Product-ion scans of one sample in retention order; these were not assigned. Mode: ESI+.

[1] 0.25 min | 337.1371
Top, over 70%	265.9269, 315.9755
High, 30 to 70%	132.0002, 158.9237, 181.0180, 183.9997, 192.9856, 203.0867, 209.9908, 214.9178, 228.0384, 232.9384, 244.9854, 248.0131, 255.9287, 269.9534, 279.9906, 288.9979, 289.1535, 290.1053, 292.0202, 292.1256, 292.9528, 292.9947, 300.9709, 302.0041, 302.0352, 303.9392, 309.9656, 310.0567, 313.3278, 314.0010, 319.0168, 325.0500, 335.0618

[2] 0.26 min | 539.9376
Top, over 70%	135.9785, 242.1280, 263.9671, 266.8492, 322.0323, 411.9489, 431.7436, 439.0898, 450.4175, 458.4101, 496.9001, 538.0696
High, 30 to 70%	151.9520, 193.1349, 222.0466, 231.9862, 235.0535, 249.9395, 252.0285, 262.8173, 301.9488, 307.0293, 340.9668, 348.6719, 394.1028, 395.0279, 438.9814, 439.0564, 442.0557, 451.0639, 460.9831, 480.4861, 493.1585, 494.9748, 495.3885, 497.1450

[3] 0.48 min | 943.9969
Top, over 70%	943.9861
High, 30 to 70%	120.0834, 311.1259, 409.0652, 465.9050, 468.4731, 477.0626, 486.1249, 501.1567, 503.1340, 634.1650, 666.1012, 674.6497, 683.0862, 722.4936, 752.1274, 772.6069, 777.0165, 779.9150, 789.0957, 809.9105, 846.9696
Mid, 10 to 30%	342.2794, 640.9641, 738.7120, 795.8467, 850.0247
Low, up to 10%	287.3403, 700.5327

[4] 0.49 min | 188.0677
Top, over 70%	133.1031, 143.1163, 144.1216, 148.0907, 169.0892, 180.0978
High, 30 to 70%	98.0634, 116.0699, 119.0194, 132.0983, 142.9819, 144.0595, 144.8944, 145.9527, 148.9614, 149.0076, 163.9451, 166.0926, 169.9829, 186.0459
Mid, 10 to 30%	130.9981, 186.2007

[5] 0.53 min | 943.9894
Top, over 70%	943.9913
Mid, 10 to 30%	110.0669, 239.0316, 300.8324, 306.8406, 468.8437, 469.7318, 559.1210, 680.9294, 685.7573, 695.9261, 782.7745, 792.0616, 847.9837, 854.9582
Low, up to 10%	227.2153, 601.4166, 815.9254, 828.1934

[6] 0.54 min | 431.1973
Top, over 70%	228.1194
High, 30 to 70%	122.0828, 131.8560, 224.8874, 226.0703, 229.1122, 229.1755, 281.1049, 316.9947, 350.9867, 413.1853
Mid, 10 to 30%	197.9015, 221.0480, 225.1083, 257.9134, 272.9828, 284.1059, 295.1980, 320.9720, 329.1853, 360.9254, 372.1997, 375.0387, 403.9773, 425.9608, 429.2613
Low, up to 10%	182.1925, 292.0776, 375.2353, 376.7943, 380.0464, 388.7396

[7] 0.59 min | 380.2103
Top, over 70%	250.0831
High, 30 to 70%	143.0390, 159.9865, 214.0765, 221.0894, 234.9751, 269.0838, 277.1249, 290.9969, 313.1969, 318.9784, 319.1810, 337.0272, 357.6584, 362.9964
Mid, 10 to 30%	314.2050, 344.1635, 378.3217

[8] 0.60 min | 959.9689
Top, over 70%	959.9662
High, 30 to 70%	188.0819, 713.4390, 831.2717
Mid, 10 to 30%	283.0301, 315.1724, 518.9565, 581.9468, 585.0620, 611.0795, 633.0980, 660.7957, 701.1544, 725.8087, 786.8723, 823.8577, 857.9926, 958.0692
Low, up to 10%	660.8366, 665.7776

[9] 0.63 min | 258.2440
Top, over 70%	243.1351
High, 30 to 70%	132.1029, 133.0217, 144.0261, 151.0063, 160.0142, 163.0748, 165.0504, 212.1590, 219.1024, 223.0587, 239.1423, 240.0110
Mid, 10 to 30%	145.9912, 219.9427, 242.2113, 255.2292

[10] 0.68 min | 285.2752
Top, over 70%	285.2774
High, 30 to 70%	89.0629, 110.0126, 167.1382, 177.1085, 213.1952, 221.1309, 228.1244, 241.9822, 246.8796, 265.0122, 265.2455, 271.2659, 283.1508, 283.1776
Mid, 10 to 30%	163.8153, 166.0850, 195.0951, 211.9968, 246.7670, 248.9320, 261.8532
Low, up to 10%	78.9584, 175.1092

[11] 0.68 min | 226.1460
Top, over 70%	78.9902, 125.9590, 167.0764, 191.1760, 200.9932, 207.1337
High, 30 to 70%	137.0200, 142.9700, 145.9216, 182.9939, 183.1103, 185.9890, 186.9537, 199.0033, 210.2069, 222.8299, 224.1033, 224.2493
Mid, 10 to 30%	187.8992

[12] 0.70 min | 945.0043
Top, over 70%	122.0960, 316.8565, 440.7631, 440.9094, 678.8539, 707.0269, 733.7173, 740.8613, 787.9727, 883.6330
High, 30 to 70%	357.0153, 362.0341, 716.8879, 719.5173, 735.4056, 739.1342, 764.3152, 828.9326, 895.3556, 922.9160

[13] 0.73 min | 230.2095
Top, over 70%	183.1116
High, 30 to 70%	167.9780, 175.1514, 188.0383
Mid, 10 to 30%	88.0198, 98.9583, 105.9389, 132.0207, 143.9999, 144.9567, 146.1163, 151.1483, 161.9599, 180.9750, 184.1210, 186.9538, 187.0844, 189.9508, 193.1624
Low, up to 10%	192.8417, 197.1156

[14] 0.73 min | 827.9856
Top, over 70%	825.9654
High, 30 to 70%	495.0824, 598.3508, 783.1368, 796.1279
Mid, 10 to 30%	305.0932, 352.2520, 546.9250, 588.8038, 628.2255, 629.1786, 703.0585, 719.2133, 731.0515, 733.8253, 735.9942, 760.6719
Low, up to 10%	514.0088, 563.8937, 667.8594

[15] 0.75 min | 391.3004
Top, over 70%	149.0252
High, 30 to 70%	167.0353, 186.0758, 211.0387, 240.0512, 261.1451, 269.0578, 277.1383, 283.9751, 294.8631, 303.0907, 377.3393
Low, up to 10%	229.1077, 340.3639

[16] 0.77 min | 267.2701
Top, over 70%	131.0027, 177.0051, 226.0109, 229.1151, 249.1077, 249.1454
High, 30 to 70%	265.1449
Mid, 10 to 30%	143.1104

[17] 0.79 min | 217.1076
Top, over 70%	217.1059
High, 30 to 70%	104.0668, 119.0845, 144.0810, 171.9814, 174.9959, 197.0010, 203.1374, 215.1231
Mid, 10 to 30%	110.9749

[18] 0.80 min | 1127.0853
Top, over 70%	205.0993
High, 30 to 70%	107.9579, 146.0537, 185.0402, 206.1009, 249.0450, 281.1049, 922.0096, 927.8619, 978.4119, 980.9222, 1024.9753, 1038.0017, 1039.1882, 1065.2687
Mid, 10 to 30%	158.9109, 188.0737, 205.1221, 209.1694, 353.0852, 379.2475, 695.2909, 715.8543, 757.1024, 813.5565, 865.1075, 891.3521, 923.0004, 943.9656, 1039.4706, 1059.9878, 1065.8014, 1068.2717, 1068.8378, 1070.9274, 1117.0553

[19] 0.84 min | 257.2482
Top, over 70%	257.2507
High, 30 to 70%	105.0335, 115.0346, 158.0094, 177.0185, 200.1983, 239.0840
Mid, 10 to 30%	167.9961, 180.9081, 219.0230

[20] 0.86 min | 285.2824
Top, over 70%	285.2805
High, 30 to 70%	87.0850, 107.0891, 161.1087, 225.1024, 247.1329, 258.2683
Mid, 10 to 30%	103.0765, 135.1187, 149.1291, 154.9818, 193.9792, 195.1729, 195.9828, 219.2026, 226.9575, 237.2105, 237.9959, 239.1640, 242.0256, 244.9259, 257.2426, 283.0135
Low, up to 10%	265.9039

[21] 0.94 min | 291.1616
Top, over 70%	160.1340
High, 30 to 70%	159.8406, 184.0345, 239.1855, 250.8857, 271.1970, 273.2163, 289.2141
Mid, 10 to 30%	126.8338, 132.1075, 166.7987, 183.0935, 204.1599, 289.1498
Low, up to 10%	206.7958

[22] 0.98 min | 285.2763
Top, over 70%	283.1513
High, 30 to 70%	166.1669, 177.1640, 206.2009, 223.0972, 225.1112
Mid, 10 to 30%	105.0721, 115.0644, 128.1551, 149.0051, 153.1242, 200.9902, 243.2251, 244.2473, 261.9335, 283.1908, 285.2777

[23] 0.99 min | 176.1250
Top, over 70%	100.0938, 128.9505
High, 30 to 70%	112.9585, 116.9743, 121.0646, 128.9859, 147.0004, 156.9651, 158.9736, 174.0231, 174.1121
Low, up to 10%	139.8579

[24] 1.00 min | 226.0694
Top, over 70%	226.0704
High, 30 to 70%	123.0875, 157.9940, 169.9750
Mid, 10 to 30%	116.0699, 118.0854, 124.9647, 141.9959, 167.0660, 184.9508, 185.9807, 191.9361, 193.1207, 207.9506, 224.1626
Low, up to 10%	218.9049, 224.1060

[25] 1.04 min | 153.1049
Top, over 70%	110.0126, 111.0483, 112.0110, 112.0846, 128.0245, 135.1071, 151.0992
High, 30 to 70%	151.0479

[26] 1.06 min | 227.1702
Top, over 70%	225.1149
High, 30 to 70%	99.0810, 102.9492, 127.1142, 184.9780, 185.9890, 189.0658, 190.1538, 199.0033, 208.0082, 209.1522
Mid, 10 to 30%	130.0977, 139.9875, 144.9064, 145.9360, 172.9930, 181.0071, 183.1070, 186.9565, 186.9864, 222.1857, 225.0516, 225.1502

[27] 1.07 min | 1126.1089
Top, over 70%	205.0985
High, 30 to 70%	188.0693, 207.0678, 759.8541, 863.1771, 922.0001
Mid, 10 to 30%	185.0781, 205.9068, 413.2622, 641.0651, 839.3476, 922.3054, 923.0308, 926.9288, 933.8917, 939.4709, 968.2977, 970.7640, 992.4750, 995.5182, 995.9012, 998.2704, 1001.3098, 1124.1173, 1126.1133
Low, up to 10%	882.8463, 922.6318

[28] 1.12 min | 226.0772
Top, over 70%	183.1150
High, 30 to 70%	97.9689, 109.1044, 121.1019, 141.9699, 155.9793, 171.1187, 171.9658, 173.9969, 181.0954, 186.9918, 210.1664, 221.2699
Mid, 10 to 30%	166.9786, 199.9392, 224.1270

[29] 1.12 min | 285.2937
Top, over 70%	223.0962, 243.2298, 283.1540, 283.2647
High, 30 to 70%	75.8975, 109.1085, 111.1133, 135.1302, 178.9566, 210.1924, 214.9422, 225.1113, 229.1302, 242.1772, 265.1515, 267.1645, 267.9718, 275.2497, 283.2946
Mid, 10 to 30%	93.0717, 146.0585, 227.1163
Low, up to 10%	241.9666

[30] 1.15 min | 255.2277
Top, over 70%	100.8759, 128.9856, 156.0589, 173.0139, 173.0768, 195.0950, 232.0102
High, 30 to 70%	152.9790, 202.1686, 220.9741, 239.2532

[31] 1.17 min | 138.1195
Top, over 70%	119.0260, 125.0182
High, 30 to 70%	119.0520, 121.0428, 121.9663, 128.9901

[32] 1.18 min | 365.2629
Top, over 70%	345.0984
High, 30 to 70%	119.9549, 168.0657, 216.0173, 231.1653, 264.1221, 274.1053, 296.0228, 301.0293, 321.2040, 325.0246, 334.9517
Mid, 10 to 30%	273.9801, 299.9357
Low, up to 10%	155.0536

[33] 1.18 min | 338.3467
Top, over 70%	123.0413, 183.0989, 202.9277, 288.8115, 290.0880
High, 30 to 70%	246.9953, 263.0752, 322.0534
Mid, 10 to 30%	246.0829, 286.9375, 303.2086

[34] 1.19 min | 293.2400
Top, over 70%	160.1305
High, 30 to 70%	115.9671, 140.0369, 142.1241, 181.0848, 183.8267, 248.9320, 277.2510, 293.2388
Mid, 10 to 30%	157.0874, 160.0822, 161.0632, 203.0326, 219.1702, 223.0532, 231.1773, 238.8871, 277.1110, 278.1199
Low, up to 10%	235.1033

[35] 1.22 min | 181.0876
Top, over 70%	123.0412, 124.0565, 159.9664
High, 30 to 70%	141.9624, 181.0847

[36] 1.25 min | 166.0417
Top, over 70%	149.9712
High, 30 to 70%	120.0834, 125.9869, 128.9855, 148.1101, 164.1465

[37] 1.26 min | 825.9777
Top, over 70%	825.9716
High, 30 to 70%	110.9833, 212.9047, 224.0288, 232.9205, 239.2071, 245.8799, 263.9118, 263.9506, 418.8887, 453.9379, 470.3144, 537.9744, 635.8403, 687.0245
Mid, 10 to 30%	261.9143, 295.8515, 296.1186, 434.8418, 445.8837, 451.9049, 478.9642, 582.9412, 582.9797, 654.1518, 704.1986, 711.4896, 823.0184
Low, up to 10%	202.0201

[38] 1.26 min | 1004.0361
Top, over 70%	943.9919
Mid, 10 to 30%	506.0266, 594.3315, 642.0632, 661.6863, 709.8026, 712.3658, 765.8732, 776.8726, 807.9241, 813.1424, 817.9051, 821.4605, 857.1187, 886.2321, 886.8839, 930.5983, 945.0186, 946.0353, 948.8088, 1001.0895
Low, up to 10%	483.3734, 594.9624, 905.7234, 944.9690, 949.8512, 959.7273

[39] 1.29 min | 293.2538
Top, over 70%	160.1324
High, 30 to 70%	142.1170, 143.1295, 161.1454, 179.0711, 191.0136, 206.9275, 227.0233, 229.0128, 247.0390, 261.1837, 275.2761, 277.1184
Mid, 10 to 30%	148.0278, 161.0581, 204.9454, 217.1361, 231.0018, 272.9400, 275.1639, 275.1969, 291.0819, 291.1973
Low, up to 10%	261.8177

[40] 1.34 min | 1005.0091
Top, over 70%	943.9963
High, 30 to 70%	944.9939
Mid, 10 to 30%	135.0077, 259.9019, 281.1282, 393.3125, 458.9763, 517.9280, 636.7438, 724.9833, 731.1211, 757.4913, 769.7276, 773.3651, 790.9306, 875.0755, 942.1139, 944.1308, 946.0186
Low, up to 10%	413.4159, 485.8530, 670.2115, 696.7138, 865.3359, 868.5705, 912.1492, 948.3120, 949.2438, 949.3358, 954.9855

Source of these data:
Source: Homo sapiens
MS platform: maXis
Sample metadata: material: skin swab; clinical group: healthy; extract: ethanol-water (1:1); method: electrospray ionization (positive), C18 reverse phase, maXis Impact
Data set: 3D molecular analysis of skin surface -man -Woman. MS/MS Data
